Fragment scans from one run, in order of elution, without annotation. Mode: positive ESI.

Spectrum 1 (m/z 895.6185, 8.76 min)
[118.093]=4.87
[139.075]=4.26
[179.069]=6.90
[190.907]=5.07
[191.197]=5.27
[280.113]=4.46
[287.145]=4.67
[290.235]=4.87
[301.183]=4.67
[302.205]=7.10
[388.738]=5.07
[467.364]=5.88
[489.187]=5.27
[507.365]=4.67
[546.367]=4.87
[556.397]=5.27
[565.405]=4.87
[582.437]=8.52
[623.489]=7.10
[715.399]=4.67
[751.604]=4.67
[781.522]=5.48
[795.522]=4.46
[839.996]=5.07
[844.080]=4.46
[864.111]=5.27
[864.597]=6.49
[878.734]=5.07
[884.212]=5.07
[891.567]=6.29
[891.683]=8.72
[892.113]=4.67
[892.679]=7.30
[893.620]=6.09
[893.678]=6.29
[895.614]=100.00

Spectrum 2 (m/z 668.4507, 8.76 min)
[109.081]=11.68
[166.090]=9.12
[168.994]=9.85
[175.132]=20.07
[178.064]=9.12
[214.157]=10.22
[235.138]=9.12
[241.103]=11.68
[241.219]=9.85
[241.250]=10.22
[266.188]=10.94
[284.820]=17.52
[285.115]=9.12
[292.297]=8.76
[305.159]=16.42
[333.191]=8.76
[339.894]=9.12
[342.331]=8.76
[399.262]=14.23
[442.449]=8.76
[457.812]=14.59
[467.390]=10.22
[485.301]=10.58
[493.295]=9.85
[505.325]=13.50
[633.420]=9.12
[654.437]=9.12
[665.317]=12.77
[665.443]=37.95
[666.435]=9.12
[666.496]=15.69
[668.442]=100.00

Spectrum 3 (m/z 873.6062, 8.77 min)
[87.047]=4.61
[99.077]=5.19
[117.072]=5.19
[117.095]=9.42
[123.044]=8.65
[157.126]=8.65
[159.138]=9.23
[161.104]=6.54
[179.066]=5.00
[192.066]=4.61
[224.170]=6.15
[258.914]=5.77
[284.202]=4.61
[291.182]=4.81
[313.228]=6.35
[334.196]=5.19
[347.204]=5.19
[350.234]=6.15
[359.277]=6.73
[373.033]=5.00
[417.830]=6.54
[420.235]=5.00
[431.239]=6.35
[474.211]=5.00
[487.855]=4.61
[503.316]=4.81
[512.415]=4.61
[525.379]=5.00
[706.480]=5.19
[750.509]=5.77
[835.564]=5.96
[869.584]=6.92
[871.112]=6.73
[871.618]=6.73
[871.703]=5.38
[873.605]=100.00

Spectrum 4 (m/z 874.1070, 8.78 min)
[82.946]=2.73
[87.041]=3.33
[97.071]=3.33
[99.083]=3.33
[105.070]=3.03
[115.072]=5.56
[159.119]=2.73
[175.134]=4.75
[195.149]=3.33
[211.091]=3.03
[226.167]=3.54
[233.173]=4.04
[291.217]=3.43
[323.145]=3.54
[331.225]=2.83
[333.219]=3.43
[369.177]=2.93
[439.243]=2.93
[442.148]=4.34
[465.347]=2.73
[477.311]=3.64
[505.328]=2.83
[557.081]=3.64
[619.737]=3.23
[662.423]=2.73
[709.382]=2.73
[713.559]=4.34
[770.811]=2.93
[835.805]=2.83
[870.692]=2.83
[871.135]=2.93
[871.610]=12.32
[871.643]=13.13
[872.112]=3.54
[872.590]=10.51
[874.106]=100.00

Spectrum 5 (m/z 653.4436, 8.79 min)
[87.043]=6.93
[89.062]=13.26
[99.078]=7.23
[103.076]=17.16
[117.082]=10.24
[119.077]=7.53
[125.059]=7.53
[185.889]=7.23
[190.900]=13.85
[195.147]=6.93
[197.163]=9.34
[221.148]=9.34
[223.806]=9.94
[224.179]=9.34
[249.169]=8.44
[253.845]=11.44
[262.191]=8.73
[274.147]=7.23
[278.249]=6.63
[349.765]=6.63
[354.888]=7.23
[405.246]=9.03
[413.305]=7.83
[428.781]=9.34
[436.305]=6.93
[482.295]=8.73
[482.810]=6.63
[483.351]=6.93
[489.070]=9.34
[493.345]=7.23
[512.257]=6.63
[513.385]=7.83
[548.346]=7.53
[651.426]=9.94
[651.472]=8.13
[653.442]=100.00

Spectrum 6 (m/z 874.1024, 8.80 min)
[117.090]=4.60
[158.105]=3.79
[159.136]=3.89
[190.892]=3.48
[196.151]=3.38
[224.174]=5.12
[233.179]=6.14
[244.165]=2.87
[262.193]=3.99
[263.205]=3.28
[291.219]=3.89
[292.217]=2.87
[320.738]=2.87
[332.010]=2.97
[342.252]=3.48
[345.116]=2.87
[349.757]=2.56
[613.488]=2.87
[615.392]=3.58
[636.462]=3.48
[645.894]=2.46
[646.032]=2.87
[649.457]=2.76
[653.464]=2.56
[707.955]=3.38
[745.831]=3.28
[758.061]=2.56
[768.508]=2.46
[822.626]=2.56
[869.627]=3.38
[871.157]=2.66
[871.570]=4.09
[871.651]=6.85
[872.107]=6.35
[872.594]=17.51
[874.107]=100.00

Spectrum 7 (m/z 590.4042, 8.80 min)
[75.045]=7.14
[115.073]=8.29
[117.092]=8.29
[137.103]=8.29
[177.117]=7.43
[196.137]=17.71
[197.120]=6.85
[220.111]=7.14
[252.113]=7.43
[252.135]=8.00
[253.191]=7.71
[282.280]=14.00
[282.310]=8.86
[305.218]=11.15
[309.319]=8.86
[310.310]=13.71
[311.308]=7.71
[316.211]=9.43
[324.362]=6.85
[330.320]=7.71
[343.246]=6.29
[371.287]=8.00
[399.062]=6.85
[420.283]=7.43
[467.310]=7.43
[493.318]=7.43
[506.322]=6.57
[583.388]=8.29
[587.415]=21.72
[587.552]=100.00
[587.866]=8.00
[587.910]=6.85
[588.410]=7.71
[588.552]=59.42

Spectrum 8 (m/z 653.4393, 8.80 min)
[87.043]=21.18
[99.079]=12.94
[108.083]=15.30
[117.092]=15.30
[137.105]=46.48
[179.114]=22.94
[206.137]=17.07
[215.150]=15.30
[235.160]=26.48
[257.834]=13.53
[273.213]=22.94
[293.169]=19.41
[346.217]=17.07
[352.283]=13.53
[365.184]=14.12
[399.157]=14.12
[401.224]=20.59
[405.247]=14.12
[410.375]=14.71
[419.290]=13.53
[431.289]=16.48
[438.759]=13.53
[446.368]=13.53
[447.290]=14.12
[449.279]=12.94
[449.398]=18.24
[450.273]=13.53
[453.368]=12.94
[484.034]=14.71
[488.309]=14.12
[567.878]=17.65
[604.590]=15.30
[614.005]=14.71
[650.468]=12.94
[651.422]=30.00
[653.433]=100.00

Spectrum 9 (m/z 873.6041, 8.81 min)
[83.051]=2.98
[131.084]=2.33
[159.140]=4.10
[175.134]=4.26
[195.149]=2.74
[197.144]=3.14
[217.176]=2.25
[226.164]=2.49
[233.177]=6.52
[244.125]=2.17
[267.174]=2.90
[287.691]=2.90
[314.202]=2.82
[387.014]=2.25
[400.291]=2.66
[447.305]=2.82
[469.351]=3.62
[505.375]=2.41
[538.144]=2.17
[545.357]=2.17
[680.461]=2.33
[709.470]=2.41
[725.556]=2.66
[771.423]=2.49
[796.548]=3.22
[818.865]=2.57
[862.595]=2.49
[868.895]=2.25
[869.227]=2.33
[869.601]=3.14
[870.662]=3.46
[871.122]=7.64
[871.425]=4.02
[871.634]=6.60
[872.098]=4.10
[873.605]=100.00

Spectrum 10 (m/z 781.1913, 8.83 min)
[108.085]=12.83
[117.093]=10.39
[137.106]=9.37
[215.165]=6.93
[224.172]=7.13
[233.180]=6.52
[299.049]=6.93
[300.062]=6.31
[327.251]=6.93
[348.151]=6.52
[355.064]=6.52
[356.721]=7.13
[357.076]=15.08
[364.996]=6.72
[371.104]=17.10
[373.098]=8.76
[374.088]=5.91
[381.253]=8.35
[402.916]=5.91
[413.098]=6.93
[416.035]=8.35
[446.121]=9.98
[450.739]=6.52
[505.330]=7.13
[604.401]=6.72
[671.453]=6.31
[703.966]=6.31
[749.628]=5.91
[777.567]=14.87
[778.537]=9.17
[778.589]=8.55
[778.908]=6.11
[778.994]=10.18
[779.535]=12.02
[779.602]=10.39
[781.185]=100.00

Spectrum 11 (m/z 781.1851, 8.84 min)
[95.085]=5.41
[99.079]=5.78
[101.094]=5.41
[117.090]=12.09
[137.110]=7.76
[175.134]=10.83
[202.141]=6.68
[213.001]=6.68
[233.175]=7.40
[271.152]=5.60
[282.062]=5.96
[302.203]=6.50
[309.199]=5.78
[346.207]=8.84
[355.052]=6.14
[357.095]=11.01
[371.101]=11.01
[372.096]=12.27
[407.761]=5.41
[409.775]=7.40
[433.043]=5.60
[438.277]=6.32
[447.124]=12.09
[554.885]=5.96
[623.402]=5.41
[707.496]=5.41
[732.188]=7.58
[777.232]=7.94
[777.496]=7.76
[777.582]=8.67
[778.215]=5.96
[778.537]=15.53
[779.497]=7.40
[779.571]=9.93
[779.633]=6.50
[781.190]=100.00

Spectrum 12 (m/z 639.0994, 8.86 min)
[81.031]=11.28
[85.103]=7.52
[95.085]=7.27
[99.079]=11.53
[107.976]=7.52
[108.084]=7.27
[117.091]=24.82
[166.131]=7.77
[192.131]=8.52
[195.157]=8.52
[224.164]=8.52
[231.160]=6.52
[234.179]=7.02
[244.162]=7.52
[249.147]=7.27
[252.163]=7.52
[315.872]=7.02
[325.315]=6.77
[347.247]=9.27
[357.026]=7.02
[389.255]=11.28
[409.766]=6.77
[453.235]=7.77
[506.449]=7.77
[625.531]=7.77
[635.354]=8.02
[635.825]=8.02
[636.427]=10.53
[636.462]=13.04
[637.453]=7.52
[637.505]=14.28
[639.094]=100.00

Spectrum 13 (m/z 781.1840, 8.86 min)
[95.088]=10.31
[101.060]=8.59
[121.072]=10.60
[155.111]=8.88
[206.119]=9.17
[225.043]=10.31
[285.012]=8.88
[287.016]=10.31
[288.019]=8.02
[299.067]=10.60
[301.065]=9.45
[310.304]=13.46
[331.743]=9.45
[355.067]=8.59
[356.061]=9.45
[371.101]=11.46
[372.121]=15.19
[373.105]=16.91
[441.297]=8.02
[446.101]=8.59
[447.120]=10.03
[464.343]=10.89
[519.148]=8.02
[529.284]=8.31
[571.344]=8.02
[579.056]=9.17
[613.395]=8.59
[638.765]=8.59
[689.506]=9.45
[739.302]=10.89
[777.580]=10.31
[778.522]=12.04
[778.568]=13.76
[779.035]=15.76
[779.566]=12.61
[781.184]=100.00

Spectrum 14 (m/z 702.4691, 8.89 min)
[108.085]=31.84
[117.091]=26.66
[166.124]=13.33
[204.157]=11.11
[224.157]=11.11
[233.168]=11.11
[235.153]=17.04
[296.308]=10.74
[297.190]=10.00
[301.156]=11.48
[309.142]=12.96
[341.222]=15.92
[349.266]=14.82
[363.239]=10.74
[371.238]=10.74
[427.211]=10.00
[433.203]=11.85
[500.377]=10.00
[503.318]=11.48
[552.372]=11.11
[603.533]=18.14
[625.117]=11.11
[648.781]=16.29
[654.139]=14.82
[668.405]=12.59
[691.451]=11.85
[698.507]=10.37
[698.980]=24.81
[699.474]=35.91
[699.525]=29.98
[699.791]=12.59
[699.984]=17.41
[700.480]=10.74
[700.565]=25.19
[700.823]=21.11
[702.476]=100.00

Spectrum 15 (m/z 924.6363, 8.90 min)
[101.094]=7.41
[117.093]=9.49
[159.141]=5.33
[175.139]=6.25
[233.172]=7.41
[245.940]=5.33
[247.928]=5.79
[277.203]=5.09
[302.203]=6.48
[324.216]=6.02
[327.219]=6.95
[387.227]=5.33
[407.305]=6.02
[444.338]=6.71
[537.181]=5.33
[550.394]=5.33
[550.922]=6.25
[563.372]=7.18
[600.803]=5.09
[603.524]=5.09
[639.469]=7.41
[643.410]=5.09
[670.488]=5.09
[672.410]=5.79
[676.466]=7.18
[723.493]=5.55
[824.520]=8.10
[866.895]=5.33
[884.545]=5.55
[914.152]=6.25
[922.013]=33.11
[922.335]=6.71
[922.694]=6.48
[922.756]=12.04
[923.006]=12.73
[924.634]=100.00

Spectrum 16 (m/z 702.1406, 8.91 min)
[96.080]=12.05
[108.087]=15.17
[143.109]=12.50
[157.122]=17.41
[165.101]=12.05
[166.130]=27.22
[174.120]=12.05
[179.115]=15.17
[195.101]=16.52
[206.141]=11.61
[215.146]=20.97
[291.171]=12.94
[291.210]=12.50
[481.786]=15.17
[603.530]=16.07
[635.400]=12.94
[641.202]=23.66
[649.081]=12.50
[671.470]=16.97
[682.618]=15.62
[695.513]=16.07
[698.484]=82.56
[698.587]=14.28
[698.998]=33.47
[699.150]=12.94
[699.411]=14.28
[699.486]=22.32
[699.542]=46.43
[700.145]=11.61
[702.140]=100.00

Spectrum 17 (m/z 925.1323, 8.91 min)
[87.043]=7.01
[99.095]=6.54
[117.090]=8.88
[157.124]=5.14
[175.130]=10.98
[186.898]=5.37
[229.141]=5.61
[284.209]=8.18
[291.214]=7.01
[332.228]=7.48
[358.219]=7.95
[378.274]=9.11
[433.947]=6.54
[453.950]=7.48
[473.332]=5.14
[481.201]=5.14
[511.783]=6.31
[516.197]=5.61
[673.921]=7.01
[678.973]=8.64
[681.532]=7.24
[698.109]=5.61
[702.491]=6.08
[759.579]=5.84
[780.172]=6.77
[781.529]=5.61
[784.531]=5.37
[786.809]=6.77
[809.880]=6.31
[816.525]=6.54
[922.013]=30.15
[922.183]=6.54
[922.662]=5.84
[923.012]=5.84
[923.182]=5.37
[925.137]=100.00

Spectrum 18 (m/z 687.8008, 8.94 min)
[83.085]=22.50
[99.079]=67.49
[108.087]=55.00
[115.103]=21.66
[135.103]=23.33
[146.116]=28.33
[166.128]=30.01
[175.137]=30.01
[179.114]=25.00
[190.903]=100.00
[206.140]=27.50
[248.150]=24.17
[251.181]=25.83
[257.156]=25.83
[264.180]=21.66
[267.178]=27.50
[271.701]=28.33
[273.839]=23.33
[293.235]=33.32
[297.165]=26.67
[310.300]=31.67
[331.234]=21.66
[337.209]=29.17
[377.229]=22.50
[390.970]=30.83
[395.230]=25.00
[417.266]=32.51
[430.283]=21.66
[525.346]=23.33
[639.096]=38.32
[684.977]=25.00
[685.390]=28.33
[685.433]=80.85
[685.467]=55.84
[685.529]=70.02
[686.142]=78.33

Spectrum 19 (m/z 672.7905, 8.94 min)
[87.031]=33.80
[99.082]=100.00
[101.077]=48.51
[108.084]=50.00
[123.087]=41.17
[137.102]=36.75
[149.139]=42.63
[151.122]=41.17
[189.167]=32.34
[206.087]=39.71
[233.178]=76.43
[253.845]=33.80
[277.141]=41.17
[279.707]=44.09
[279.852]=38.21
[282.279]=32.34
[285.199]=35.29
[291.227]=33.80
[297.054]=41.17
[300.300]=35.29
[329.253]=35.29
[331.237]=32.34
[379.276]=32.34
[477.293]=39.71
[508.341]=38.21
[547.211]=32.34
[624.416]=32.34
[664.209]=38.21
[669.465]=32.34
[669.518]=42.63
[669.896]=35.29
[669.984]=32.34
[670.485]=50.00
[670.538]=67.60
[671.201]=51.46

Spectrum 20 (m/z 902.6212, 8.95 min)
[83.085]=5.70
[117.092]=4.61
[157.125]=6.80
[160.118]=5.70
[161.129]=4.82
[166.125]=13.82
[189.153]=4.61
[204.153]=5.70
[234.172]=4.82
[244.166]=6.14
[286.856]=5.26
[304.981]=5.92
[349.257]=6.58
[363.146]=5.48
[384.891]=4.61
[469.193]=5.04
[557.422]=10.96
[567.129]=4.61
[581.422]=7.46
[596.343]=4.82
[621.426]=6.80
[673.476]=6.80
[703.418]=6.14
[739.680]=6.14
[770.372]=5.04
[789.943]=5.48
[793.967]=5.04
[806.099]=4.61
[843.488]=5.92
[898.605]=4.82
[898.949]=5.04
[899.690]=5.48
[900.153]=14.04
[900.458]=6.58
[900.650]=9.43
[902.618]=100.00

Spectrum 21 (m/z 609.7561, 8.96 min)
[87.044]=12.94
[93.071]=7.77
[103.073]=8.42
[108.086]=12.30
[137.106]=7.77
[139.037]=8.09
[150.093]=8.74
[150.137]=8.42
[186.125]=8.74
[195.161]=9.71
[208.146]=13.92
[215.143]=8.09
[235.828]=9.39
[238.110]=14.56
[266.178]=10.03
[273.191]=8.74
[285.847]=10.36
[316.236]=9.39
[333.231]=8.74
[350.312]=8.09
[417.236]=9.71
[433.288]=7.45
[438.283]=7.77
[481.303]=10.68
[523.390]=8.42
[564.372]=7.45
[598.867]=7.77
[606.877]=7.45
[606.949]=9.06
[607.388]=19.74
[607.589]=10.68
[608.152]=14.56
[609.752]=100.00

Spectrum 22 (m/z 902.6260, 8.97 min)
[87.046]=3.04
[115.075]=4.23
[168.125]=3.04
[175.135]=5.03
[201.167]=3.31
[207.070]=3.70
[291.219]=5.82
[291.725]=5.82
[297.207]=4.23
[313.194]=3.84
[317.203]=3.04
[353.253]=2.91
[380.772]=2.91
[456.279]=2.91
[460.356]=3.70
[508.583]=3.31
[512.270]=3.31
[527.135]=4.10
[564.385]=3.17
[565.915]=2.91
[589.429]=2.91
[600.424]=4.50
[621.416]=3.97
[737.490]=3.44
[802.559]=2.91
[806.532]=4.76
[817.008]=3.70
[839.643]=4.23
[844.899]=4.63
[895.300]=4.23
[898.651]=3.57
[899.633]=3.31
[899.701]=3.70
[900.143]=4.23
[900.632]=4.76
[902.625]=100.00

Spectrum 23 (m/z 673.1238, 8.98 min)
[115.076]=6.74
[117.088]=12.09
[123.128]=7.90
[137.107]=13.49
[153.091]=7.44
[157.105]=7.21
[175.131]=10.24
[197.090]=6.98
[205.146]=7.90
[206.134]=6.98
[215.145]=6.74
[215.174]=6.98
[233.181]=8.37
[253.843]=11.40
[273.184]=13.26
[360.249]=7.21
[371.218]=6.05
[389.783]=6.98
[418.350]=7.21
[423.221]=7.67
[449.264]=7.21
[465.412]=6.51
[481.811]=6.05
[505.321]=11.40
[535.346]=8.37
[555.155]=9.30
[621.440]=6.98
[658.187]=9.77
[664.977]=6.28
[669.669]=6.51
[669.948]=6.51
[670.474]=12.79
[671.461]=17.68
[673.123]=100.00

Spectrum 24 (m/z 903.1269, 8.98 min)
[117.090]=4.21
[137.110]=5.92
[166.126]=4.21
[175.133]=6.08
[176.140]=5.45
[195.147]=3.58
[217.192]=3.89
[231.159]=3.27
[233.174]=6.08
[249.107]=3.43
[253.170]=4.52
[282.277]=6.85
[311.219]=4.21
[351.252]=3.89
[359.223]=4.36
[381.186]=4.67
[398.385]=4.36
[406.733]=3.27
[426.311]=3.27
[436.305]=4.05
[475.286]=4.05
[505.851]=3.27
[507.228]=3.58
[731.226]=3.27
[732.515]=3.58
[734.961]=4.52
[794.528]=3.89
[843.919]=7.32
[867.102]=3.27
[874.616]=4.52
[889.557]=3.89
[897.090]=3.74
[899.417]=4.67
[900.633]=9.51
[901.618]=15.11
[903.118]=100.00

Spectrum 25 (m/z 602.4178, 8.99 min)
[87.054]=8.41
[98.077]=9.31
[108.082]=9.31
[133.086]=9.31
[137.108]=26.73
[175.133]=15.32
[176.026]=8.41
[214.135]=8.71
[228.814]=18.62
[232.051]=7.81
[248.148]=9.91
[260.154]=8.11
[267.175]=9.31
[267.858]=10.81
[272.180]=10.21
[273.182]=14.42
[309.167]=9.01
[317.172]=13.21
[319.184]=13.82
[331.208]=8.11
[342.223]=15.92
[367.255]=7.81
[371.245]=23.43
[373.898]=11.41
[380.229]=8.41
[387.228]=9.61
[389.254]=21.62
[411.363]=100.00
[412.374]=54.35
[427.291]=9.31
[505.330]=9.01
[505.365]=12.01
[525.351]=12.01
[545.365]=10.21
[554.876]=9.01
[557.498]=13.51

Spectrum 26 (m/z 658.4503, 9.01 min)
[87.047]=6.77
[101.081]=7.69
[131.071]=6.77
[166.142]=7.39
[175.125]=6.15
[186.123]=16.61
[195.146]=17.54
[205.194]=8.62
[206.132]=6.77
[213.071]=9.23
[230.159]=8.92
[241.161]=7.07
[243.156]=10.46
[247.824]=9.84
[269.190]=7.69
[269.232]=7.39
[343.776]=7.69
[399.328]=7.39
[403.240]=11.08
[434.275]=8.31
[445.276]=6.77
[447.337]=7.39
[563.374]=10.46
[569.365]=6.77
[576.900]=6.46
[622.475]=6.77
[634.783]=10.46
[635.450]=13.23
[654.404]=10.77
[654.946]=12.93
[655.320]=6.46
[655.464]=7.39
[655.504]=20.00
[656.474]=6.77
[656.793]=8.31
[658.441]=100.00

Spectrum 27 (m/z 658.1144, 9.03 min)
[89.062]=6.69
[99.079]=4.97
[136.100]=6.31
[166.125]=5.55
[175.134]=6.69
[197.111]=6.31
[204.152]=6.50
[215.174]=4.97
[239.165]=7.65
[240.840]=5.16
[244.163]=4.97
[258.173]=6.31
[267.173]=4.97
[271.158]=5.35
[273.860]=5.55
[324.885]=7.84
[386.292]=4.97
[401.224]=9.56
[405.251]=6.12
[413.252]=5.35
[434.281]=4.97
[458.271]=4.97
[459.308]=5.16
[479.280]=4.97
[599.050]=6.12
[601.475]=5.16
[612.404]=4.97
[621.413]=6.50
[623.286]=6.50
[655.490]=5.55
[656.076]=8.80
[658.112]=100.00

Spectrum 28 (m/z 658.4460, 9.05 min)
[87.041]=7.43
[89.058]=13.43
[101.079]=11.15
[101.096]=14.28
[137.057]=7.43
[137.166]=7.71
[153.129]=9.72
[172.111]=7.71
[175.129]=11.71
[181.202]=8.29
[186.124]=9.72
[187.929]=12.85
[233.177]=9.72
[243.153]=7.71
[273.186]=22.29
[293.223]=8.57
[302.812]=6.57
[314.968]=7.14
[365.750]=11.15
[403.246]=9.43
[409.269]=9.14
[447.286]=10.86
[467.196]=7.14
[477.295]=9.14
[523.340]=6.85
[534.341]=7.14
[553.263]=7.14
[618.852]=8.86
[634.075]=8.00
[646.068]=7.14
[651.439]=7.71
[655.474]=8.29
[658.449]=100.00

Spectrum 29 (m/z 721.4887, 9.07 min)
[101.100]=18.45
[108.087]=19.64
[117.088]=16.66
[137.105]=20.23
[151.007]=14.88
[175.131]=15.48
[184.075]=14.88
[190.896]=13.68
[211.093]=25.59
[251.132]=14.88
[281.261]=16.66
[311.242]=18.45
[351.116]=18.45
[353.248]=15.48
[385.747]=17.26
[389.227]=25.00
[397.257]=17.85
[435.693]=20.23
[439.201]=16.06
[461.206]=14.88
[501.356]=17.85
[501.808]=14.28
[507.325]=15.48
[563.368]=16.06
[576.362]=16.06
[598.163]=25.00
[605.384]=25.59
[633.419]=15.48
[649.390]=14.28
[662.463]=14.28
[665.242]=19.04
[672.491]=18.45
[679.465]=17.26
[718.987]=22.61
[719.208]=17.85
[721.485]=100.00

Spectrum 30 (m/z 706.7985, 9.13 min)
[88.052]=43.88
[108.088]=49.15
[115.080]=49.15
[117.096]=70.19
[132.979]=45.62
[190.901]=63.19
[191.900]=42.11
[195.807]=61.42
[199.093]=42.11
[233.172]=93.00
[273.185]=43.88
[275.132]=59.65
[282.281]=91.23
[295.196]=45.62
[299.206]=63.19
[313.727]=54.38
[315.101]=59.65
[320.876]=47.38
[345.896]=56.15
[353.231]=47.38
[363.217]=42.11
[369.025]=45.62
[369.241]=50.88
[387.242]=43.88
[395.252]=42.11
[489.337]=42.11
[521.342]=45.62
[539.079]=47.38
[541.382]=42.11
[701.851]=57.92
[703.492]=100.00
[703.649]=66.69
[704.484]=66.69
[704.664]=54.38
[704.949]=52.65
[705.162]=86.00
